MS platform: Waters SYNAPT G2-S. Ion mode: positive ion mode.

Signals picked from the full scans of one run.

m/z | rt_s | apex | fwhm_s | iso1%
425.179 | 399 | 2.9e3 | 12 | -
275.163 | 399 | 2.6e3 | 41 | -
448.305 | 403 | 7.2e4 | 17 | -
355.263 | 403 | 1.8e4 | 25 | -
589.298 | 403 | 6.1e3 | 20 | -
389.120 | 403 | 4.2e3 | 29 | -
295.151 | 403 | 3.8e3 | 34 | -
373.273 | 403 | 3.6e3 | 41 | -
477.173 | 403 | 2.6e3 | 25 | -
204.087 | 406 | 1.3e4 | 16 | -
360.274 | 406 | 9.3e3 | 51 | -
138.055 | 406 | 9.3e3 | 16 | -
451.193 | 406 | 9.0e3 | 20 | 25
459.220 | 406 | 3.8e3 | 20 | -
431.298 | 406 | 3.3e3 | 24 | -
314.233 | 411 | 1.1e6 | 17 | 16
255.159 | 411 | 4.0e4 | 17 | -
446.290 | 411 | 1.1e4 | 25 | -
277.141 | 411 | 1.0e4 | 20 | -
428.280 | 411 | 8.3e3 | 37 | -
213.147 | 411 | 7.8e3 | 25 | -
153.128 | 411 | 6.2e3 | 29 | -
439.193 | 411 | 5.9e3 | 32 | -
453.208 | 411 | 4.6e3 | 34 | -
235.169 | 411 | 2.6e3 | 32 | -
358.258 | 415 | 8.9e4 | 12 | 24
338.232 | 415 | 7.8e4 | 13 | -
357.278 | 415 | 4.9e4 | 17 | -
412.284 | 415 | 3.9e4 | 12 | -
391.136 | 415 | 8.0e3 | 17 | 20
435.199 | 415 | 4.4e3 | 46 | -
219.174 | 415 | 3.3e3 | 17 | -
535.287 | 420 | 4.5e4 | 17 | -
257.226 | 420 | 3.3e4 | 17 | -
441.209 | 420 | 2.8e4 | 17 | 19
432.310 | 420 | 2.0e4 | 17 | -
369.151 | 420 | 1.5e4 | 17 | -
453.173 | 420 | 7.9e3 | 12 | -
179.143 | 420 | 7.5e3 | 25 | -
161.133 | 420 | 7.5e3 | 17 | -
382.259 | 420 | 6.6e3 | 34 | -
137.133 | 420 | 5.5e3 | 17 | -
265.178 | 420 | 4.5e3 | 17 | -
485.234 | 420 | 3.6e3 | 24 | -
386.289 | 420 | 3.5e3 | 22 | -
189.164 | 420 | 3.3e3 | 25 | -
349.199 | 420 | 3.2e3 | 20 | -
521.271 | 420 | 3.0e3 | 20 | -
207.175 | 420 | 2.8e3 | 17 | -
175.149 | 420 | 2.5e3 | 66 | -
209.118 | 423 | 9.1e4 | 12 | -
467.152 | 423 | 8.2e4 | 12 | 20
316.248 | 423 | 3.6e4 | 17 | 18
261.110 | 423 | 7.6e3 | 20 | -
393.151 | 423 | 7.1e3 | 17 | -
381.262 | 423 | 4.0e3 | 20 | -
328.248 | 428 | 1.3e5 | 15 | -
437.214 | 428 | 4.2e4 | 15 | 23
255.211 | 428 | 2.6e4 | 15 | -
251.128 | 428 | 1.3e4 | 12 | -
340.248 | 428 | 9.1e3 | 15 | -
413.178 | 428 | 8.8e3 | 17 | -
203.180 | 428 | 7.2e3 | 15 | -
468.272 | 432 | 3.3e3 | 20 | -
511.251 | 432 | 2.8e3 | 20 | -
414.300 | 435 | 6.9e5 | 15 | 25
339.268 | 435 | 2.8e4 | 20 | 24
384.274 | 435 | 1.7e4 | 15 | 21
321.257 | 435 | 1.2e4 | 24 | -
330.264 | 435 | 6.0e3 | 12 | -
163.149 | 435 | 4.2e3 | 15 | -
379.245 | 435 | 3.2e3 | 24 | -
201.164 | 435 | 3.0e3 | 15 | -
413.266 | 435 | 2.8e3 | 115 | -
227.128 | 435 | 2.5e3 | 25 | -
470.288 | 440 | 7.2e5 | 13 | -
430.295 | 440 | 1.3e5 | 25 | -
355.263 | 440 | 1.2e5 | 17 | 24
373.274 | 440 | 4.2e4 | 17 | -
412.285 | 440 | 2.2e4 | 20 | -
145.102 | 440 | 5.1e3 | 17 | -
199.148 | 440 | 4.4e3 | 12 | -
513.267 | 440 | 4.1e3 | 17 | -
128.063 | 440 | 3.9e3 | 12 | -
289.178 | 440 | 3.3e3 | 17 | -
213.164 | 440 | 2.9e3 | 12 | -
215.180 | 440 | 2.6e3 | 32 | -
357.279 | 443 | 3.2e4 | 20 | 27
342.264 | 443 | 2.6e4 | 17 | -
591.313 | 443 | 2.5e4 | 17 | 33
533.310 | 443 | 5.1e3 | 20 | -
455.224 | 443 | 3.6e3 | 20 | -
271.189 | 448 | 4.1e3 | 13 | -
416.316 | 452 | 7.1e4 | 12 | -
288.290 | 452 | 2.7e4 | 13 | 16
477.209 | 452 | 5.5e3 | 16 | -
245.078 | 460 | 3.0e3 | 12 | -
209.117 | 463 | 7.7e3 | 25 | -
415.217 | 468 | 5.5e3 | 28 | -
337.105 | 491 | 3.7e4 | 12 | -
100.957 | 496 | 4.2e3 | 109 | -
359.240 | 499 | 1.1e4 | 16 | 17
141.984 | 499 | 3.1e3 | 112 | 11
332.331 | 504 | 6.4e3 | 12 | 26
241.177 | 504 | 4.9e3 | 24 | -
139.989 | 519 | 6.4e3 | 116 | -
115.965 | 519 | 3.2e3 | 107 | -
365.136 | 524 | 6.4e4 | 13 | 21
395.240 | 527 | 1.0e4 | 16 | -
322.272 | 527 | 3.2e3 | 13 | -
335.125 | 532 | 2.0e4 | 20 | -
351.099 | 532 | 1.2e4 | 13 | -
581.339 | 532 | 4.5e3 | 28 | -
683.408 | 536 | 1.1e4 | 17 | -
522.304 | 536 | 5.0e3 | 17 | -
661.395 | 536 | 4.9e3 | 17 | -
478.277 | 536 | 4.6e3 | 25 | -
771.459 | 536 | 3.6e3 | 13 | -
527.295 | 536 | 3.5e3 | 17 | -
124.965 | 536 | 2.8e3 | 112 | -
639.883 | 540 | 2.5e3 | 15 | -
441.264 | 544 | 5.2e3 | 12 | -
529.316 | 544 | 4.2e3 | 12 | 17
787.458 | 547 | 9.1e3 | 24 | -
683.434 | 547 | 7.3e3 | 20 | -
228.233 | 547 | 3.4e3 | 15 | -
810.555 | 547 | 2.5e3 | 32 | -
551.355 | 552 | 9.4e3 | 20 | -
375.251 | 552 | 9.1e3 | 13 | -
350.266 | 556 | 5.2e3 | 17 | 12
228.233 | 564 | 4.2e3 | 20 | -
313.214 | 564 | 3.5e3 | 25 | -
341.266 | 569 | 6.7e4 | 15 | 18
385.292 | 569 | 6.0e4 | 15 | -
297.240 | 569 | 5.9e4 | 12 | 16
429.318 | 569 | 5.4e4 | 15 | -
473.344 | 569 | 2.0e4 | 20 | -
357.240 | 569 | 7.4e3 | 12 | -
491.297 | 569 | 3.3e3 | 12 | -
403.245 | 572 | 9.7e3 | 12 | -
427.245 | 572 | 4.9e3 | 12 | -
443.219 | 572 | 2.6e3 | 12 | -
311.256 | 580 | 6.2e4 | 17 | 17
355.282 | 580 | 1.6e4 | 17 | 23
144.103 | 580 | 4.5e3 | 109 | -
327.229 | 580 | 4.5e3 | 20 | -
399.309 | 580 | 3.5e3 | 28 | 33
371.256 | 580 | 2.9e3 | 23 | -
170.097 | 584 | 6.9e3 | 235 | 20
337.235 | 584 | 5.7e3 | 16 | -
425.288 | 584 | 4.0e3 | 23 | -
173.079 | 589 | 3.5e3 | 248 | -
550.627 | 592 | 1.3e4 | 16 | -
325.272 | 597 | 8.8e3 | 20 | 23
369.297 | 604 | 8.6e3 | 15 | -
413.324 | 604 | 4.6e3 | 23 | -
217.105 | 612 | 4.0e3 | 247 | -
229.141 | 617 | 4.3e3 | 248 | -
413.266 | 636 | 1.1e4 | 16 | -
429.239 | 636 | 9.1e3 | 16 | 26
317.121 | 640 | 2.5e3 | 243 | -
610.183 | 656 | 8.5e3 | 12 | 47
631.113 | 656 | 4.6e3 | 12 | 57
701.408 | 687 | 7.6e3 | 15 | -
557.093 | 767 | 1.1e4 | 12 | 53
536.165 | 767 | 5.1e3 | 12 | -
537.166 | 767 | 3.0e3 | 16 | -
124.088 | 792 | 1.7e4 | 68 | 6
103.956 | 795 | 6.6e3 | 36 | -
102.128 | 795 | 5.8e3 | 17 | -
144.983 | 795 | 3.7e3 | 81 | -
105.954 | 795 | 3.1e3 | 107 | -
274.874 | 799 | 5.2e3 | 20 | -
128.144 | 799 | 4.3e3 | 20 | -
410.848 | 799 | 2.9e3 | 17 | -
546.822 | 799 | 2.7e3 | 12 | -
230.140 | 804 | 7.5e3 | 12 | -
158.963 | 804 | 5.9e3 | 63 | -
247.167 | 804 | 5.1e3 | 24 | -
125.083 | 804 | 4.0e3 | 235 | -
194.118 | 804 | 3.2e3 | 15 | -
213.112 | 804 | 2.5e3 | 25 | -
139.989 | 807 | 9.5e4 | 12 | -
184.885 | 812 | 5.4e3 | 13 | -
241.884 | 812 | 3.0e3 | 13 | -
113.964 | 823 | 1.9e4 | 36 | -
137.988 | 827 | 1.9e4 | 32 | 8
141.959 | 827 | 6.2e3 | 41 | -
126.972 | 827 | 5.1e3 | 39 | 9
114.972 | 827 | 2.7e3 | 44 | -
117.935 | 832 | 3.9e3 | 47 | -
236.939 | 832 | 3.8e3 | 55 | -
142.967 | 832 | 3.5e3 | 36 | -
262.857 | 832 | 3.4e3 | 31 | -
159.957 | 832 | 3.2e3 | 51 | -
208.944 | 832 | 2.5e3 | 55 | -
190.934 | 835 | 6.7e3 | 55 | -
130.967 | 835 | 3.6e3 | 34 | -
112.956 | 840 | 3.4e3 | 47 | -
